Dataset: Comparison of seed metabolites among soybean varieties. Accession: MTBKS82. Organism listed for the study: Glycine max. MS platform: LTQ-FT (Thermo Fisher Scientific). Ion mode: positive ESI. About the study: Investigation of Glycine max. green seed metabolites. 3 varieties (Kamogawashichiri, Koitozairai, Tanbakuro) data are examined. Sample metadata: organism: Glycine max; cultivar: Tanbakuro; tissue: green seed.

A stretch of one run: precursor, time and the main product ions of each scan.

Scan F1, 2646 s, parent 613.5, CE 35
333.4   91, 335.4   143, 337.4   130, 489.5   114, 503.5   265, 517.6   93, 521.5   397, 522.6   115, 539.5   265, 540.5   94, 557.6   114, 577.4   92, 595.5   999, 596.6   304

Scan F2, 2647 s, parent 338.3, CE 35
109.2   52, 135.1   67, 149.2   72, 163.3   60, 198.2   54, 212.2   56, 226.3   70, 240.4   71, 254.4   77, 268.3   55, 303.4   604, 304.4   209, 321.3   999, 322.4   210

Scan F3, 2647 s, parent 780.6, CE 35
500.3   485, 502.2   391, 521.4   284, 553.4   480, 595.3   528, 606.0   291, 637.2   381, 666.3   345, 700.6   326, 708.9   240, 732.4   291, 761.6   999, 762.3   563, 763.0   938

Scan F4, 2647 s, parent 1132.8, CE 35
665.4   34, 892.4   21, 1043.5   39, 1083.7   21, 1101.5   999, 1102.4   39

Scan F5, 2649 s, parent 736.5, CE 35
595.5   999, 596.5   373

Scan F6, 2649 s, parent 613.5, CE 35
333.4   101, 337.3   131, 448.3   88, 451.4   106, 489.5   97, 503.5   261, 504.5   99, 521.5   378, 522.5   157, 529.5   130, 539.5   190, 540.6   130, 595.5   999, 596.5   425

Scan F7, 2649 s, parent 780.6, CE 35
500.4   330, 501.7   194, 502.6   210, 520.4   225, 595.3   659, 597.6   216, 598.3   199, 663.4   202, 743.3   202, 744.3   433, 760.4   260, 761.5   999, 762.4   358, 763.3   517

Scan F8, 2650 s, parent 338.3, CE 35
135.1   69, 149.1   52, 163.2   60, 198.4   51, 212.2   66, 226.2   80, 240.3   97, 254.3   91, 268.3   54, 282.4   56, 303.4   706, 304.4   165, 321.3   999, 322.4   210

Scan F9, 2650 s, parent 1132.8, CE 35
665.4   33, 1043.5   47, 1101.5   999, 1102.6   60

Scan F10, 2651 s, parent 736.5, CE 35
595.5   999, 596.5   344

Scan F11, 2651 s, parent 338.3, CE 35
135.1   52, 149.2   72, 163.3   63, 177.2   48, 212.3   63, 226.3   80, 240.4   51, 254.4   75, 268.4   47, 282.3   79, 303.3   666, 304.4   138, 321.3   999, 322.2   195

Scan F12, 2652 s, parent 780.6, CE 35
281.4   320, 348.1   205, 373.3   205, 430.2   319, 431.1   305, 481.5   176, 502.8   492, 518.5   280, 595.5   999, 596.7   227, 668.6   256, 681.8   221, 726.3   218, 761.9   336

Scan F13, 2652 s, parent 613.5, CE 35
335.4   90, 337.3   78, 489.4   91, 503.5   198, 515.4   88, 521.5   377, 522.6   112, 539.5   213, 540.5   115, 543.6   75, 557.5   84, 577.7   70, 595.5   999, 596.5   260

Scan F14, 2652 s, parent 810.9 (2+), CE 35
666.1   146, 679.9   370, 680.5   362, 722.4   89, 723.1   118, 736.6   999, 737.6   96, 788.2   194, 793.7   77, 1065.5   70, 1164.6   144, 1165.6   134, 1221.7   86, 1222.7   62

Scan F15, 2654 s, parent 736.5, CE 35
595.4   999, 596.5   350

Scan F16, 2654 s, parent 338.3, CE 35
135.2   70, 149.3   74, 163.3   67, 198.4   61, 212.3   68, 226.3   83, 240.4   74, 254.4   67, 268.3   79, 282.3   54, 303.4   763, 304.4   157, 321.4   999, 322.4   233

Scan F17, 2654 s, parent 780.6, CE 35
269.2   367, 317.4   383, 500.5   346, 520.5   404, 548.5   576, 595.6   999, 596.6   808, 605.6   454, 617.5   383, 619.8   343, 641.6   437, 667.5   470, 760.8   529, 762.3   990

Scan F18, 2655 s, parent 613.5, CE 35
315.3   94, 335.1   111, 337.5   115, 475.5   121, 489.5   173, 503.5   215, 517.5   97, 521.5   405, 522.5   171, 539.6   236, 540.6   126, 543.7   108, 595.5   999, 596.6   394

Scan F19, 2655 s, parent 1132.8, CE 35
665.4   31, 1043.3   32, 1101.5   999, 1102.4   58

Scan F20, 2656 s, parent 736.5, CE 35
595.5   999, 596.5   357

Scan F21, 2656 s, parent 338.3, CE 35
149.2   60, 163.3   60, 177.3   48, 198.2   47, 212.2   51, 226.3   65, 240.4   78, 254.3   86, 268.4   55, 282.3   51, 303.4   697, 304.4   154, 321.3   999, 322.4   222

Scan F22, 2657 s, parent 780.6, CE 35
461.3   183, 500.3   456, 501.6   218, 553.7   267, 595.5   687, 596.5   495, 597.7   362, 605.2   194, 618.9   249, 667.6   237, 668.9   224, 744.9   276, 761.3   727, 762.1   999

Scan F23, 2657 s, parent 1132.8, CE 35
665.4   33, 1043.6   40, 1101.4   999, 1102.4   40

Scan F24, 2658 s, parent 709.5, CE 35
317.4   22, 595.5   339, 596.7   208, 597.5   999, 598.6   223, 611.5   58, 612.4   24, 693.4   29

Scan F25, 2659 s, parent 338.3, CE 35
135.2   76, 149.1   59, 177.2   64, 184.2   52, 191.3   54, 212.2   66, 226.3   81, 240.3   94, 254.4   83, 268.4   69, 303.3   666, 304.3   148, 321.3   999, 322.3   209

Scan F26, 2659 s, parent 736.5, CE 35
595.5   999, 596.6   399

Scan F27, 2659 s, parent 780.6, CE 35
250.8   153, 375.9   128, 500.7   143, 502.6   165, 539.3   232, 553.5   495, 595.5   642, 597.7   137, 617.4   239, 639.0   117, 667.4   437, 760.7   230, 761.6   221, 762.4   999

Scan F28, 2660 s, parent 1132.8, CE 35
665.2   30, 1043.5   27, 1101.4   999, 1102.5   38

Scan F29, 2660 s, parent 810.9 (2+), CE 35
666.0   247, 680.1   689, 681.1   218, 722.6   214, 736.3   999, 737.1   922, 738.0   164, 788.1   350, 793.2   114, 1065.5   168, 1066.5   91, 1164.6   240, 1165.6   156, 1221.5   161

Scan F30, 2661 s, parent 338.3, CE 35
135.2   57, 149.3   68, 163.2   58, 177.2   55, 212.2   68, 226.3   89, 240.3   69, 254.3   71, 268.4   67, 282.4   60, 303.3   658, 304.4   160, 321.4   999, 322.4   187

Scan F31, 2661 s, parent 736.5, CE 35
595.4   999, 596.4   385

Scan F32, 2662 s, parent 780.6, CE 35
429.3   228, 499.4   220, 500.7   326, 574.0   214, 595.4   999, 596.6   263, 597.8   129, 605.3   122, 667.6   296, 669.4   266, 743.4   127, 744.9   125, 761.5   449, 762.4   879

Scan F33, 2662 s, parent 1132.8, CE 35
665.4   29, 1043.4   36, 1101.4   999, 1102.6   39

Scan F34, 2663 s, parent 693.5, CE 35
317.3   35, 521.6   29, 577.4   50, 595.5   999, 596.5   255, 613.6   48, 657.7   21, 675.5   55

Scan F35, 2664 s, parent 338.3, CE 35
135.1   51, 149.2   89, 163.2   71, 198.2   46, 212.1   55, 226.3   71, 240.5   54, 254.3   71, 268.4   63, 282.3   76, 303.4   670, 304.4   128, 321.3   999, 322.4   203

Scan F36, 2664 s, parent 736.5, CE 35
595.5   999, 596.5   345

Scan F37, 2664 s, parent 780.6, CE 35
281.1   184, 331.4   130, 350.8   206, 500.4   536, 518.2   180, 520.6   144, 595.5   558, 596.8   304, 617.6   150, 694.4   124, 744.3   152, 761.5   803, 762.3   999, 764.1   148

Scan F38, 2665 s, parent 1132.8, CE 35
665.4   31, 892.4   32, 1043.4   57, 1101.4   999, 1102.4   43

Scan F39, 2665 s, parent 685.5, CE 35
317.3   97, 318.2   21, 571.5   101, 572.7   459, 573.5   999, 574.5   55

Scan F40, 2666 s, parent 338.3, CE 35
135.1   49, 149.2   55, 163.3   78, 177.3   48, 212.3   67, 226.3   61, 240.3   71, 254.2   63, 268.4   67, 282.4   49, 303.4   768, 304.4   184, 321.4   999, 322.4   222

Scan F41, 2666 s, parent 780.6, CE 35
500.4   408, 520.2   200, 553.5   272, 595.4   879, 596.6   605, 618.8   396, 630.1   199, 666.6   210, 701.1   385, 731.1   474, 743.8   454, 761.3   999, 762.2   800, 763.4   258

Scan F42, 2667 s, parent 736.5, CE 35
595.5   999, 596.6   303

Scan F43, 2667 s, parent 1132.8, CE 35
665.5   31, 1043.6   37, 1101.5   999, 1102.5   54

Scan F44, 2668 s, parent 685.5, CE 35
317.4   163, 571.5   84, 572.7   480, 573.5   999, 574.7   52, 666.4   30

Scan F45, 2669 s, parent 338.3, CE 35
135.2   57, 149.1   81, 163.2   66, 177.2   61, 212.2   47, 226.3   64, 240.4   108, 254.2   69, 268.3   61, 282.3   53, 303.3   713, 304.4   148, 321.3   999, 322.3   197

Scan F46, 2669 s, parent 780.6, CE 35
490.4   316, 500.6   421, 595.5   855, 596.7   299, 597.4   390, 606.5   469, 645.3   278, 667.3   355, 668.3   352, 725.7   371, 760.4   318, 761.5   929, 762.2   999, 763.5   327

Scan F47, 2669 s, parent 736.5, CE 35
595.5   999, 596.6   336, 623.5   27

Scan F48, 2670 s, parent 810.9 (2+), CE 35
666.2   279, 680.1   900, 680.9   193, 722.6   248, 727.6   109, 736.3   896, 737.1   999, 738.1   121, 788.1   238, 793.2   138, 1065.5   158, 1164.6   372, 1165.7   152, 1222.5   117

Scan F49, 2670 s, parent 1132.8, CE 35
665.3   24, 1043.4   40, 1101.5   999, 1102.5   55

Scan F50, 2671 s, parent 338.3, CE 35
135.1   53, 149.1   62, 163.2   81, 177.2   58, 198.3   59, 212.1   65, 226.2   86, 240.2   78, 254.3   88, 282.3   56, 303.3   692, 304.4   185, 321.3   999, 322.2   184

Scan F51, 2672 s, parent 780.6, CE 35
277.5   127, 300.1   121, 500.5   175, 518.2   121, 519.6   174, 521.0   130, 548.8   115, 553.9   380, 595.6   596, 597.6   160, 617.7   221, 669.5   217, 760.8   169, 762.1   999

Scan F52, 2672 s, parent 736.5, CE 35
595.5   999, 596.6   392, 623.7   25

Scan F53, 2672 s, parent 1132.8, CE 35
665.3   21, 892.5   29, 1043.4   52, 1083.7   26, 1101.4   999, 1102.5   62

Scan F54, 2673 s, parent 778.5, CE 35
281.3   980, 407.5   507, 500.1   509, 503.9   552, 504.8   480, 531.4   452, 554.1   880, 606.4   789, 617.4   710, 664.2   451, 665.4   999, 681.4   647, 758.5   856, 761.2   517

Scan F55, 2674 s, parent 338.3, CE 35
121.1   44, 149.2   62, 163.1   74, 170.2   45, 184.3   50, 212.4   77, 240.3   66, 254.2   88, 268.3   57, 282.3   71, 303.4   677, 304.5   165, 321.3   999, 322.3   217

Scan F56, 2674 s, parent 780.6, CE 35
500.6   395, 519.6   491, 548.2   423, 553.6   445, 595.4   463, 596.2   353, 597.4   269, 600.2   204, 617.5   739, 667.6   513, 729.2   204, 760.2   328, 761.3   999, 762.3   843

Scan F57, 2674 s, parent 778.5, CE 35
281.2   425, 359.0   301, 431.1   709, 445.1   370, 446.0   561, 517.8   410, 518.5   358, 605.6   999, 611.5   355, 614.5   478, 617.4   577, 665.6   322, 741.3   482, 759.2   472

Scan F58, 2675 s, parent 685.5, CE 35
243.3   41, 317.3   124, 571.7   155, 572.6   429, 573.5   999, 574.5   78, 587.2   41, 666.9   34

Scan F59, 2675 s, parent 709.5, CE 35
317.3   30, 595.4   314, 596.6   122, 597.6   999, 598.7   206, 611.5   63, 693.4   41

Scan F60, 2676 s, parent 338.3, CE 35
149.2   59, 163.3   62, 177.3   56, 198.2   46, 212.2   51, 226.3   57, 240.4   54, 254.3   78, 268.4   67, 282.3   49, 303.3   631, 304.4   165, 321.3   999, 322.4   212

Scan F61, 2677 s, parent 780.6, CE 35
281.3   354, 407.3   621, 500.3   688, 518.3   332, 575.7   418, 581.4   474, 595.6   999, 596.4   564, 618.7   415, 667.0   363, 667.8   353, 743.3   308, 761.3   995, 762.2   710

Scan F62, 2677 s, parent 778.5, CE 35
281.1   770, 282.3   393, 371.9   575, 500.4   999, 503.8   400, 504.6   552, 571.2   479, 575.3   665, 664.4   448, 724.1   362, 729.4   350, 759.4   657, 760.4   589, 761.4   420

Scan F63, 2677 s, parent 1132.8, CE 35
665.3   26, 1043.5   60, 1083.5   22, 1101.5   999, 1102.5   39

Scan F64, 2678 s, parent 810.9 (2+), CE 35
665.9   167, 666.5   121, 680.1   870, 681.1   175, 722.7   225, 727.7   98, 736.4   999, 737.2   746, 788.2   298, 1065.6   145, 1164.6   275, 1165.5   150, 1221.6   120, 1222.6   105

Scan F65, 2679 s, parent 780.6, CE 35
500.3   188, 520.4   164, 553.5   863, 595.4   850, 597.5   268, 617.8   158, 618.5   156, 667.3   276, 682.5   192, 701.5   196, 743.5   170, 744.3   323, 761.4   999, 762.4   685

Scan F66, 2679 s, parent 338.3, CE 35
135.1   63, 149.2   92, 163.3   70, 177.3   57, 198.3   48, 212.3   68, 226.3   79, 240.3   73, 254.3   81, 268.4   75, 303.4   678, 304.4   181, 321.3   999, 322.4   230

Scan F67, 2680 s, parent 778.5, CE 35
372.3   364, 375.8   436, 503.8   739, 505.1   359, 518.3   688, 567.8   372, 575.5   407, 605.4   430, 667.6   390, 736.6   354, 741.6   876, 742.6   437, 758.7   672, 759.5   999

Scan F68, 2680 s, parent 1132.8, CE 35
1043.4   52, 1101.5   999, 1102.6   61

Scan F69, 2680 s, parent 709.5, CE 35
315.2   21, 317.5   27, 595.5   348, 596.7   181, 597.6   999, 598.6   278, 611.5   68, 612.6   28, 693.5   28

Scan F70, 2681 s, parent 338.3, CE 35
111.0   44, 149.2   69, 163.1   53, 177.2   49, 198.3   40, 212.3   58, 226.3   51, 240.4   55, 254.4   82, 268.3   70, 303.4   635, 304.4   151, 321.3   999, 322.4   161

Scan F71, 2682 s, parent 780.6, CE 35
416.3   301, 500.6   577, 520.1   283, 553.7   272, 572.4   462, 595.5   999, 607.8   359, 617.7   813, 637.2   388, 666.5   411, 700.6   254, 743.7   335, 760.2   585, 761.7   968

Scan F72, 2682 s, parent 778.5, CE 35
355.2   876, 372.3   728, 460.6   814, 500.4   659, 505.1   583, 548.5   928, 618.1   965, 635.7   619, 665.3   617, 685.9   999, 725.2   554, 740.6   585, 741.5   809, 744.5   934

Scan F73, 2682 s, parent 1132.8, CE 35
665.3   28, 1043.4   46, 1101.4   999, 1102.5   40

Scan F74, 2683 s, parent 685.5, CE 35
317.5   83, 571.5   87, 572.5   195, 573.5   999, 574.5   27

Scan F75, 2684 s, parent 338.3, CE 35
135.2   55, 149.2   76, 163.2   61, 177.3   61, 212.2   62, 226.4   64, 240.3   84, 254.4   102, 268.4   64, 282.2   62, 303.3   656, 304.5   155, 321.3   999, 322.4   191

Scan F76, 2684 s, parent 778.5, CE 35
281.2   817, 281.9   400, 283.2   690, 356.0   551, 500.5   389, 519.3   444, 576.7   492, 595.2   433, 663.6   389, 741.2   481, 742.3   999, 759.6   445, 760.4   717, 761.4   521

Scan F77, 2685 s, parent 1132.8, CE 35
665.5   29, 1043.4   36, 1101.5   999, 1102.5   27

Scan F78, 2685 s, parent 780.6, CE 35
500.5   567, 518.5   284, 553.3   564, 557.8   331, 595.5   978, 596.6   420, 597.6   302, 618.7   520, 667.4   272, 708.4   346, 743.4   291, 761.4   999, 762.3   965, 763.0   341

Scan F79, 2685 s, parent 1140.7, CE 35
914.6   24, 915.5   20, 1010.7   40, 1011.8   27, 1053.7   31, 1054.8   33, 1081.6   999, 1082.7   535, 1083.7   229, 1084.8   44, 1121.7   335, 1122.7   200, 1123.7   79

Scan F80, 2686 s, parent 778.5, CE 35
281.1   652, 282.1   612, 325.0   317, 342.9   309, 494.4   309, 500.4   520, 518.5   879, 575.7   999, 605.4   307, 606.5   300, 617.4   386, 696.4   364, 759.5   412, 760.7   418

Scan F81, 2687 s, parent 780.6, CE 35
499.3   315, 500.4   165, 553.6   246, 595.4   999, 597.0   239, 598.0   356, 618.3   196, 631.7   178, 637.3   209, 667.5   189, 743.6   360, 744.4   187, 761.5   543, 762.4   205

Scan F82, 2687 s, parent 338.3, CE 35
121.2   50, 135.1   55, 163.2   75, 177.3   64, 212.3   49, 226.2   61, 240.4   88, 254.3   73, 268.2   65, 282.4   76, 303.4   596, 304.4   181, 321.4   999, 322.4   205

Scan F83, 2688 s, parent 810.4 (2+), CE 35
666.2   157, 680.1   522, 681.2   124, 722.6   193, 736.7   999, 737.5   81, 738.2   62, 787.9   115, 788.7   82, 793.6   84, 994.5   74, 1164.7   183, 1165.7   119, 1221.6   100

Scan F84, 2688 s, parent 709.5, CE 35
595.5   309, 596.5   160, 597.5   999, 598.6   286, 611.4   63, 693.6   20

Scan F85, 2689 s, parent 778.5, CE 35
453.2   503, 500.4   699, 518.5   517, 523.6   560, 553.5   616, 605.5   999, 614.6   454, 635.7   456, 666.7   631, 741.7   484, 745.7   894, 758.3   502, 759.4   450, 761.5   665

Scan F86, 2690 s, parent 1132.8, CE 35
665.4   37, 892.3   22, 1043.5   50, 1101.5   999, 1102.5   81

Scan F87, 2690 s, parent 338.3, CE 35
135.1   73, 149.3   65, 163.3   63, 205.3   46, 219.3   44, 226.3   67, 240.2   58, 254.4   45, 268.3   84, 282.4   57, 303.3   665, 304.4   153, 321.3   999, 322.4   182

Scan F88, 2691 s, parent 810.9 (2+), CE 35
665.9   124, 666.5   90, 680.1   586, 681.1   100, 722.6   204, 736.6   999, 737.6   231, 787.9   108, 788.6   87, 1065.6   65, 1164.6   148, 1165.6   134, 1221.6   89, 1222.7   73

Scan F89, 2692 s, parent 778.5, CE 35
253.1   758, 293.5   875, 405.2   585, 500.4   558, 503.0   469, 504.9   422, 518.5   478, 548.3   863, 605.3   547, 665.6   999, 741.3   672, 742.4   788, 744.1   727, 759.4   671

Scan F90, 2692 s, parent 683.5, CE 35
313.5   43, 317.3   112, 517.6   21, 571.8   87, 572.6   250, 573.6   999, 574.6   42, 587.6   23, 666.0   38, 668.5   38

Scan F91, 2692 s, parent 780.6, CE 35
500.6   495, 502.1   252, 502.7   155, 519.5   201, 554.0   502, 573.7   139, 595.5   999, 596.4   222, 666.4   183, 743.7   330, 760.7   253, 761.6   282, 762.4   283, 763.6   190
